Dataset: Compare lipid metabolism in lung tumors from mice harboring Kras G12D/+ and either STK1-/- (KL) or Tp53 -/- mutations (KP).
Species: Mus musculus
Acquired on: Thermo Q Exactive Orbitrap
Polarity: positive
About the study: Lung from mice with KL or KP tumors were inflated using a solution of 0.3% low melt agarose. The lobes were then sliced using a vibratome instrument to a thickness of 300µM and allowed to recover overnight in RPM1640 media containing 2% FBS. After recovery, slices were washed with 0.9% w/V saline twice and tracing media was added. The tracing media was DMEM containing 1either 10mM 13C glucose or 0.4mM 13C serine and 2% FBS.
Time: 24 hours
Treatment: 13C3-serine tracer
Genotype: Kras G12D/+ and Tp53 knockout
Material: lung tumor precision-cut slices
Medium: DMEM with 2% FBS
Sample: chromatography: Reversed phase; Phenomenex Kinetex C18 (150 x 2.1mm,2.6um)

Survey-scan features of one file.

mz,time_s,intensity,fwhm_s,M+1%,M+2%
910.761,1036,1.2e6,13,70,-
898.750,1037,1.8e6,13,-,-
851.713,1037,6.4e5,8,63,-
1024.833,1037,1.4e6,36,-,-
890.671,1038,2.3e6,16,-,-
595.472,1038,5.0e5,9,-,-
786.661,1039,6.4e5,10,-,-
854.761,1039,5.0e5,19,-,-
623.503,1039,7.7e5,15,-,-
838.751,1039,7.5e5,14,55,-
975.785,1040,1.1e6,16,-,-
988.798,1040,5.4e5,17,55,-
916.797,1040,4.9e5,4,-,-
937.872,1040,9.1e5,28,-,-
806.759,1041,9.6e5,17,50,-
1726.415,1041,4.6e5,17,125,-
998.818,1041,3.2e6,24,-,-
966.703,1041,2.5e6,16,36,-
974.781,1041,1.5e6,14,-,-
1000.825,1041,1.1e6,24,-,-
897.764,1042,4.8e6,16,-,-
973.788,1042,4.5e5,13,-,-
965.699,1043,3.6e6,19,-,-
999.821,1043,2.5e6,22,-,-
722.666,1043,9.2e5,9,-,-
1457.031,1043,8.6e5,17,-,-
915.685,1044,1.7e6,17,-,-
986.793,1044,1.5e6,15,88,-
727.621,1044,7.9e5,14,-,-
866.782,1044,6.6e5,21,-,-
936.778,1044,6.5e5,18,-,-
943.889,1044,4.9e5,19,-,-
899.772,1045,1.0e6,7,-,-
603.535,1045,9.6e5,23,-,-
962.854,1045,7.2e5,20,-,-
976.788,1045,4.6e5,14,-,-
723.669,1046,5.2e5,6,-,-
898.769,1046,2.4e6,12,-,-
726.618,1046,1.2e6,16,-,-
916.687,1046,1.1e6,18,-,-
1059.914,1046,7.4e5,41,-,-
937.781,1046,5.2e5,15,-,-
958.777,1046,4.6e5,20,-,-
1008.875,1047,7.8e5,16,-,-
911.709,1047,5.1e5,18,-,-
958.882,1047,4.9e5,19,-,-
997.794,1047,9.6e5,27,-,-
836.676,1047,6.2e5,13,-,-
956.827,1047,5.2e5,11,-,-
985.900,1048,2.8e6,58,-,-
885.847,1048,9.9e5,12,-,-
1006.873,1048,9.3e5,25,-,-
1479.012,1048,5.5e5,13,-,-
808.739,1048,4.9e5,6,-,-
856.740,1049,2.5e6,17,-,-
957.773,1049,1.3e6,18,-,-
748.682,1049,9.3e5,13,72,-
1061.927,1049,5.6e5,32,-,-
984.897,1050,4.0e6,63,-,-
987.908,1050,3.2e6,48,-,-
961.899,1050,3.0e6,32,37,-
935.864,1050,2.7e6,36,-,-
1473.054,1050,1.2e6,18,78,43
1478.009,1050,5.6e5,18,-,-
957.831,1050,4.6e5,12,-,-
954.760,1050,2.0e6,17,38,92
1034.912,1050,1.0e6,60,-,-
1456.027,1050,9.1e5,18,-,-
724.528,1051,6.1e5,12,-,-
999.741,1051,1.0e6,24,-,-
978.812,1051,5.3e5,15,72,35
1007.874,1052,2.1e6,24,-,-
1429.389,1052,1.5e6,11,-,-
1012.929,1052,7.8e5,19,75,-
938.815,1052,6.7e5,18,-,-
916.851,1052,6.3e5,18,64,-
942.885,1052,5.7e5,24,-,-
960.895,1052,4.3e6,33,-,-
1425.393,1052,3.0e6,13,109,97
1004.864,1052,2.3e6,23,75,-
762.661,1052,1.4e6,12,49,17
936.869,1052,1.3e6,32,-,-
884.843,1052,1.2e6,15,-,-
866.834,1052,8.0e5,17,-,-
1060.927,1052,7.4e5,21,-,-
914.846,1052,6.7e5,18,-,-
953.757,1053,3.2e6,17,-,-
935.804,1053,8.7e5,18,-,-
1000.745,1053,7.1e5,17,-,-
1009.878,1053,5.3e5,13,-,-
862.823,1053,3.6e6,20,-,-
1424.392,1053,2.1e6,14,-,-
1430.388,1053,7.1e5,12,51,-
990.915,1053,5.5e5,16,-,-
768.666,1054,7.7e5,10,-,-
1001.836,1054,4.8e5,16,-,-
939.818,1054,4.5e5,15,-,-
988.910,1055,1.9e6,36,-,-
859.759,1055,1.1e6,17,-,-
863.791,1055,1.1e6,18,-,-
